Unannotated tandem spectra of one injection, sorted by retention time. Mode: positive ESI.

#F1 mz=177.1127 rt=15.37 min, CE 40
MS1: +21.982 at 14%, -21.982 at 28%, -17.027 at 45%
[
(80.8673 533)
(92.0759 505)
(93.0447 480)
(96.0672 517)
(148.0873 999)
(153.9365 565)
(177.1129 948)
]

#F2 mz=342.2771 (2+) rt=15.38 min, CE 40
[
(80.9474 117)
(86.0963 239)
(124.9997 270)
(144.2102 110)
(184.0725 999)
(184.1706 113)
(256.9150 129)
(264.2680 230)
]

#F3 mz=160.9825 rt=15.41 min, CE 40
[
(57.0549 402)
(120.0554 999)
]

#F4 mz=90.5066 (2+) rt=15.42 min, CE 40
[
(53.7848 648)
(59.0530 628)
(92.0819 999)
(96.5327 626)
(140.3979 706)
]

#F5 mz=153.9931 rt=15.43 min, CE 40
[
(72.9370 146)
(90.0009 690)
(91.0007 396)
(99.0058 999)
(100.0057 659)
(103.0097 70)
(109.0110 85)
(110.0716 267)
(112.9666 79)
(113.9639 111)
(114.0169 89)
(119.9568 174)
(120.9644 75)
(121.9571 103)
(134.9401 68)
]

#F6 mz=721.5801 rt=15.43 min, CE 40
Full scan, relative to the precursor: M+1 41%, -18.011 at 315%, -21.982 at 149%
[
(86.0963 583)
(105.8714 87)
(124.9997 137)
(184.0730 999)
(299.7804 94)
(390.1125 87)
(391.7697 89)
(397.2740 380)
(721.5704 434)
]

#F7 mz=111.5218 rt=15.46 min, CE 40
[
(77.0078 54)
(88.0040 633)
(89.0020 256)
(97.0095 999)
(98.0071 648)
(106.0146 78)
]

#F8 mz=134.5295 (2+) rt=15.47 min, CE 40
[
(61.9281 39)
(90.0006 530)
(91.0007 325)
(99.0060 999)
(99.5077 51)
(100.0059 557)
(101.5087 257)
(102.5083 166)
(108.0115 151)
(109.0107 89)
(110.5137 140)
(111.5131 86)
(113.0163 52)
(119.9573 170)
(120.9652 88)
(121.9566 105)
(137.9673 161)
(139.9672 73)
]

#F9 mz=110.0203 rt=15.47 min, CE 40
[
(52.0699 47)
(59.9313 51)
(72.9369 64)
(74.9978 74)
(87.0041 740)
(88.0041 647)
(96.0091 98)
(97.0096 999)
(106.0145 99)
]

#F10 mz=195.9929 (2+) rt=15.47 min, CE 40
[
(51.9403 202)
(67.9350 157)
(68.9429 502)
(84.9375 165)
(90.9480 125)
(102.9485 650)
(103.9558 194)
(120.9581 126)
(125.9643 561)
(126.9722 166)
(137.9644 127)
(143.9747 261)
(149.9620 412)
(155.9742 999)
(167.0702 162)
(167.9726 160)
(178.9909 488)
(274.0749 154)
]

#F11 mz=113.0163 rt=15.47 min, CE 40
[
(89.0021 793)
(98.0072 999)
(99.0060 313)
(107.0125 155)
]

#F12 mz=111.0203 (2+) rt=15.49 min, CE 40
[
(78.9986 38)
(87.0040 170)
(88.0041 580)
(88.5033 133)
(89.0017 95)
(90.0568 34)
(96.0095 46)
(97.0096 999)
(98.0072 90)
(98.5126 38)
(99.5120 60)
(106.0151 57)
(109.0194 40)
(115.9638 238)
(116.9717 64)
(117.9594 60)
(133.9751 145)
(218.3400 40)
]

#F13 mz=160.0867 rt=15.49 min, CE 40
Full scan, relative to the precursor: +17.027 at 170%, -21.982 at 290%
[
(78.4852 591)
(88.9062 637)
(110.2559 641)
(122.0716 999)
(125.2466 694)
]

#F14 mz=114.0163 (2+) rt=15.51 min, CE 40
[
(56.0499 99)
(71.0293 154)
(72.0810 115)
(74.0601 179)
(83.0606 999)
(90.0007 621)
(91.0007 187)
(95.0603 79)
(99.0058 838)
(100.0056 362)
(109.0114 104)
(119.9572 144)
(121.9578 87)
(121.9665 127)
(137.9677 106)
(139.9672 94)
(209.7628 81)
]

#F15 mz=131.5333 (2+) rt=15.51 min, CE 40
[
(78.9988 27)
(88.0043 584)
(89.0020 158)
(97.0095 999)
(97.5116 46)
(98.0072 273)
(99.5120 227)
(100.5100 60)
(106.0146 139)
(107.0123 34)
(108.5174 119)
(109.5155 27)
(115.9638 233)
(116.9718 88)
(117.9594 51)
(133.9745 150)
(135.9697 35)
(138.9796 37)
]

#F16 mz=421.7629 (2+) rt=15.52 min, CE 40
[
(67.0544 77)
(71.0729 211)
(86.0965 999)
(102.0917 79)
(124.9997 271)
(131.0007 121)
(142.9999 181)
(154.9996 77)
(157.0156 89)
(163.0153 222)
(169.0163 72)
(174.9900 128)
(184.0732 348)
(189.0052 306)
(337.1672 233)
(447.2836 100)
(506.3625 758)
(507.3630 205)
]

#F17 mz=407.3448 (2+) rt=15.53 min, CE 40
[
(57.0702 103)
(60.0812 60)
(69.0702 96)
(71.0855 105)
(81.0698 67)
(82.0651 72)
(86.0965 643)
(91.6601 53)
(93.0369 74)
(124.9998 240)
(149.0231 526)
(158.7214 54)
(180.5196 58)
(184.0731 999)
(185.0770 68)
(189.0053 84)
(264.2693 290)
(478.3252 79)
]

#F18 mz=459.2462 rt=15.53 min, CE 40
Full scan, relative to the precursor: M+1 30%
[
(63.0821 160)
(110.1000 166)
(351.0367 190)
(431.1325 187)
(441.2323 999)
(459.2451 641)
]

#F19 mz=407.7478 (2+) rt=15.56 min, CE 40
[
(57.0703 123)
(71.0856 87)
(82.0651 87)
(86.0965 815)
(93.0368 87)
(98.9842 60)
(124.9998 294)
(149.0236 212)
(184.0730 999)
(251.0092 69)
(254.7122 65)
(262.6938 61)
(264.2682 388)
(265.2730 62)
(270.7424 71)
(442.6257 70)
(478.3277 260)
(732.5864 61)
]

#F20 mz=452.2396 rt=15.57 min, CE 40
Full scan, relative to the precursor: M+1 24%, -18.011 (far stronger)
[
(59.0315 204)
(61.0107 200)
(67.0541 48)
(75.0262 190)
(77.0417 835)
(79.0211 345)
(81.0004 56)
(91.0575 256)
(91.9756 45)
(93.0367 581)
(95.0159 63)
(159.0741 49)
(195.1786 57)
(295.9862 74)
(452.2376 999)
]

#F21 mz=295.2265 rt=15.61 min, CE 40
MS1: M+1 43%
[
(50.4239 723)
(88.7551 999)
(105.6680 823)
(120.3679 913)
(160.3440 810)
(251.0379 870)
]

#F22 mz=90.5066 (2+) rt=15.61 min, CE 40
[
(50.3805 808)
(52.6530 850)
(54.3506 892)
(56.8974 839)
(62.6147 974)
(65.4909 849)
(74.3968 853)
(108.1336 848)
(174.5783 999)
]

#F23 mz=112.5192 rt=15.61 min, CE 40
[
(89.0020 714)
(90.0009 106)
(98.0072 999)
(99.0061 154)
(107.0124 153)
]

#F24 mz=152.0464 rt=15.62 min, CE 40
[
(57.9352 25)
(78.9988 57)
(88.0043 899)
(89.0020 201)
(97.0095 999)
(98.0072 262)
(100.0141 50)
(106.0146 115)
(107.0124 27)
(111.0201 148)
(112.0177 41)
(115.9641 264)
(116.9722 99)
(117.9593 64)
(118.9673 28)
(133.9748 162)
(135.9702 37)
(138.9797 57)
]

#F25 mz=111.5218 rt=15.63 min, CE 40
[
(88.0042 653)
(89.0019 399)
(97.0095 999)
(98.0072 519)
(106.0154 77)
(107.0130 88)
]

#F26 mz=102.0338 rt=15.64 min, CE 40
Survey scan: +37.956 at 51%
[
(59.0606 278)
(60.0448 999)
(61.0399 82)
(61.0479 52)
]

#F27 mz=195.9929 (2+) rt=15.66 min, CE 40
[
(51.9402 270)
(67.9348 150)
(68.9427 248)
(83.9297 188)
(85.9454 224)
(95.0492 300)
(102.9483 220)
(125.9638 639)
(128.9261 139)
(131.9504 136)
(143.9746 480)
(144.9829 157)
(149.9614 481)
(153.6012 124)
(155.9742 999)
(167.9721 155)
(178.9909 180)
(287.5298 124)
]

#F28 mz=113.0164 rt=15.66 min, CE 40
[
(74.0626 126)
(86.8744 114)
(89.0021 581)
(90.0008 220)
(98.0069 999)
(99.0057 568)
(100.0063 123)
]

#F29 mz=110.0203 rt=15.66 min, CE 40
[
(69.0447 124)
(71.9402 110)
(87.0038 881)
(88.0040 999)
(96.0096 175)
(97.0095 963)
(98.0137 159)
(106.0142 164)
]

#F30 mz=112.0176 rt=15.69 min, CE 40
[
(63.0903 156)
(88.0044 874)
(89.0021 810)
(97.0094 990)
(98.0071 999)
]

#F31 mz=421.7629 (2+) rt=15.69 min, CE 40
[
(67.0541 91)
(71.0732 270)
(86.0965 999)
(102.0912 100)
(124.9996 410)
(131.0001 200)
(140.9846 119)
(142.9998 89)
(154.9995 82)
(157.0159 131)
(163.0161 288)
(169.0156 105)
(174.9897 248)
(184.0728 413)
(189.0051 355)
(337.1678 89)
(506.3611 829)
(507.3661 263)
]

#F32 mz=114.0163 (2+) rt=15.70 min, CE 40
[
(63.2275 104)
(71.0291 178)
(74.0600 139)
(80.0341 136)
(80.2175 102)
(83.0606 733)
(90.0005 881)
(91.0007 480)
(92.0760 180)
(95.0602 150)
(99.0061 999)
(100.0058 782)
(108.0112 124)
(109.0117 102)
(119.9569 190)
(121.9660 155)
(137.9682 91)
(207.5867 88)
]

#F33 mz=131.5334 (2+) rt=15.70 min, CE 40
[
(78.9987 29)
(88.0041 556)
(89.0019 141)
(97.0096 999)
(97.5114 39)
(98.0072 251)
(99.5121 211)
(100.5100 60)
(106.0146 165)
(107.0123 38)
(108.5175 108)
(109.5150 36)
(115.9638 205)
(116.9719 80)
(117.9594 48)
(133.9744 131)
(135.9697 32)
(138.9797 34)
]

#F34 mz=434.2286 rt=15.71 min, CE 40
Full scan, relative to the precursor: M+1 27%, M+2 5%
[
(59.0314 266)
(61.0107 271)
(62.9899 56)
(73.0469 123)
(75.0262 247)
(77.0417 999)
(79.0210 293)
(86.0965 54)
(91.0575 555)
(93.0368 619)
(95.0158 81)
(100.0575 85)
(105.0730 116)
(114.0734 44)
(116.0523 46)
(411.2142 207)
(412.2143 48)
(434.2292 48)
]

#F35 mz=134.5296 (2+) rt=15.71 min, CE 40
[
(90.0007 621)
(90.5022 53)
(91.0007 353)
(99.0060 999)
(99.5078 74)
(100.0058 594)
(101.5085 307)
(102.0100 45)
(102.5084 145)
(108.0116 152)
(109.0110 119)
(110.5138 154)
(111.5139 84)
(119.9572 214)
(120.9649 90)
(121.9566 104)
(137.9675 169)
(139.9670 81)
]

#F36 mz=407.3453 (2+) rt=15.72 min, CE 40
[
(57.0702 114)
(67.0543 80)
(69.0701 51)
(71.0730 81)
(71.0853 121)
(79.4890 60)
(86.0965 686)
(124.9996 321)
(149.0229 840)
(161.2899 51)
(174.6864 52)
(184.0732 999)
(189.0049 53)
(264.2679 334)
(298.1737 51)
(375.4128 55)
(631.2281 60)
(741.1031 52)
]

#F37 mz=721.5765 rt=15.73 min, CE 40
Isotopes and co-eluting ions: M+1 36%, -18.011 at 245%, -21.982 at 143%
[
(58.0187 67)
(62.8896 73)
(86.0963 326)
(108.8970 84)
(125.0001 138)
(148.1098 75)
(176.0747 80)
(184.0036 77)
(184.0735 999)
(209.7780 78)
(397.2732 391)
(438.3752 87)
(445.8334 77)
(518.8482 85)
(700.6638 87)
(721.5774 294)
]

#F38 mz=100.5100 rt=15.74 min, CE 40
[
(59.0607 248)
(60.0447 999)
]

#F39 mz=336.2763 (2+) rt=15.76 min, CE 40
[
(55.4800 157)
(59.1181 192)
(59.9217 173)
(64.0968 175)
(72.4773 175)
(81.5178 187)
(86.0966 883)
(125.0001 343)
(139.4831 185)
(149.4304 171)
(184.0733 999)
(223.6590 193)
(250.2529 754)
(275.3412 182)
(314.9754 179)
]

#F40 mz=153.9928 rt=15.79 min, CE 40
[
(59.9306 33)
(71.9402 17)
(79.9966 46)
(89.0020 625)
(90.0007 155)
(98.0072 999)
(99.0059 257)
(101.0111 77)
(107.0123 97)
(110.0164 35)
(112.0177 126)
(117.9596 226)
(118.9677 114)
(119.9573 50)
(120.9650 18)
(135.9700 146)
(137.9675 31)
(140.9753 43)
]

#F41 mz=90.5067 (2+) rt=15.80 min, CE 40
[
(56.1731 728)
(62.9187 890)
(64.8000 836)
(64.9412 809)
(68.4929 909)
(68.8137 907)
(73.3604 988)
(81.4624 848)
(101.7306 808)
(110.5037 895)
(128.1727 999)
]

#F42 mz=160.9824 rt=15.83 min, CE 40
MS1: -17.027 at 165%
[
(92.0756 439)
(98.0078 213)
(120.0558 999)
]

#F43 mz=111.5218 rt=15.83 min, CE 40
[
(88.0041 797)
(89.0017 186)
(97.0096 999)
(98.0070 447)
(106.0146 158)
]

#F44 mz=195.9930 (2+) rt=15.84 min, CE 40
[
(51.9404 214)
(67.9350 197)
(68.9429 489)
(84.9375 147)
(95.0489 168)
(102.9482 623)
(119.9510 161)
(120.0425 135)
(125.9638 586)
(143.9748 466)
(149.9613 295)
(155.9742 999)
(167.9721 183)
(172.9760 144)
(178.9909 256)
(273.8564 136)
(324.9443 141)
(367.2109 134)
]

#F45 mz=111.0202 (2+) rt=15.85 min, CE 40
[
(52.4450 39)
(58.9065 39)
(76.1126 40)
(87.0040 67)
(88.0040 745)
(88.5030 92)
(89.0018 82)
(97.0096 999)
(98.0070 211)
(99.5121 76)
(106.0146 74)
(113.9627 38)
(115.9638 324)
(116.9716 90)
(133.9743 157)
(149.2735 42)
(187.3392 45)
(219.3832 41)
]

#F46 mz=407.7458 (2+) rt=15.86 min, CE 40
[
(57.0702 96)
(57.9777 59)
(60.0810 97)
(71.0856 87)
(75.4486 60)
(82.0651 71)
(86.0963 720)
(98.9841 79)
(124.9998 350)
(149.0234 108)
(171.8731 51)
(184.0732 999)
(233.2309 61)
(259.0486 55)
(264.2694 299)
(478.3264 141)
]

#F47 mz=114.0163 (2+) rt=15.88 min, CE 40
[
(54.0449 113)
(73.0762 139)
(74.0601 257)
(82.6091 124)
(83.0603 736)
(85.7666 126)
(90.0005 753)
(91.0009 553)
(99.0058 999)
(100.0058 612)
(102.5083 214)
(108.0112 260)
(119.9566 325)
(193.6946 141)
(202.0115 151)
]

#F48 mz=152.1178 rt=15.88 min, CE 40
[
(88.0043 579)
(89.0021 817)
(90.0008 94)
(97.0096 727)
(98.0073 999)
(99.0059 136)
(100.0142 72)
(101.0111 59)
(106.0146 94)
(107.0123 126)
(111.0201 108)
(112.0177 136)
(115.9638 199)
(116.9720 86)
(117.9594 240)
(118.9672 102)
(133.9745 112)
(135.9697 138)
]

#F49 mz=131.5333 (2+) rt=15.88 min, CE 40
[
(78.9988 37)
(88.0041 632)
(89.0018 154)
(97.0096 999)
(97.5115 38)
(98.0072 263)
(99.5121 224)
(100.5101 63)
(106.0147 134)
(107.0123 39)
(108.5175 123)
(109.5151 27)
(115.9638 202)
(116.9719 84)
(117.9596 42)
(133.9745 135)
(135.9697 31)
(138.9797 40)
]

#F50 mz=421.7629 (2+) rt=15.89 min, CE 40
[
(67.0543 81)
(71.0729 240)
(86.0964 999)
(95.0853 100)
(98.9840 84)
(102.0915 99)
(124.9998 338)
(130.9995 208)
(140.9848 119)
(143.0003 114)
(163.0152 304)
(174.9894 99)
(184.0730 375)
(189.0051 301)
(203.0201 76)
(337.1667 222)
(506.3622 832)
(507.3585 229)
]

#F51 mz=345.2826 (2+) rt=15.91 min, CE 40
[
(57.2066 198)
(62.9851 195)
(63.6258 244)
(67.9493 201)
(82.0651 293)
(86.0963 372)
(95.2211 208)
(116.0425 226)
(116.1833 207)
(118.9943 197)
(124.9997 353)
(127.8939 206)
(148.1337 201)
(180.2986 218)
(184.0733 999)
(250.2531 830)
(617.8610 225)
(649.2653 268)
]

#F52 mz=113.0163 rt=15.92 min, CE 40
[
(83.0605 826)
(89.0021 599)
(98.0071 999)
(99.0060 496)
]

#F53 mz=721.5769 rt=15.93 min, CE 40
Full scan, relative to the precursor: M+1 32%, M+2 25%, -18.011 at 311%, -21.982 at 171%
[
(86.0966 947)
(92.0762 275)
(107.9126 127)
(124.9999 509)
(184.0731 999)
(249.7232 121)
(333.6839 156)
(397.2737 267)
(721.5700 627)
]

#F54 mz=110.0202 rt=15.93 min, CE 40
[
(51.0585 96)
(74.9978 191)
(80.9680 110)
(84.0031 116)
(87.0041 603)
(88.0041 999)
(96.0095 159)
(97.0100 727)
]

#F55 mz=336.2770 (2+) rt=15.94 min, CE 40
[
(52.7638 121)
(53.0656 151)
(53.0757 149)
(58.8846 128)
(82.9226 122)
(86.0963 305)
(92.0760 154)
(124.9996 197)
(162.7119 133)
(184.0734 999)
(203.3852 134)
(250.2526 562)
(353.6758 170)
(436.9761 151)
]

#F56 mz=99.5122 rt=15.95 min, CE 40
[
(56.0499 314)
(58.0292 360)
(58.0653 573)
(72.0445 999)
(74.9013 255)
(82.0652 301)
]

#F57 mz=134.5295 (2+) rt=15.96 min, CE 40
[
(90.0005 539)
(91.0006 361)
(94.0398 55)
(99.0059 999)
(99.5074 61)
(100.0058 663)
(101.5085 266)
(102.5082 216)
(108.0116 163)
(109.0109 55)
(110.5138 173)
(111.5136 91)
(119.9573 241)
(120.9645 86)
(121.9567 131)
(122.9647 67)
(137.9676 147)
(139.9667 94)
]

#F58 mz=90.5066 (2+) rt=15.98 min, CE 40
[
(50.3330 347)
(50.9332 313)
(60.5231 274)
(63.9745 352)
(71.9503 375)
(92.0833 999)
(92.7468 280)
(117.3463 373)
(131.4059 320)
(165.8743 350)
(166.2293 344)
]

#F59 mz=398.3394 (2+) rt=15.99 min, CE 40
[
(74.9376 123)
(86.0966 503)
(92.0821 112)
(115.9643 555)
(124.9998 170)
(184.0733 999)
(234.5221 110)
(239.7743 107)
(264.2690 625)
]

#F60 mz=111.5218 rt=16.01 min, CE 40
[
(57.9348 66)
(88.0044 792)
(89.0021 368)
(97.0095 999)
(98.0072 667)
(106.0150 125)
]

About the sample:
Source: Canis lupus familiaris
MS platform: Thermo Q Exactive Orbitrap
Material: serum
Run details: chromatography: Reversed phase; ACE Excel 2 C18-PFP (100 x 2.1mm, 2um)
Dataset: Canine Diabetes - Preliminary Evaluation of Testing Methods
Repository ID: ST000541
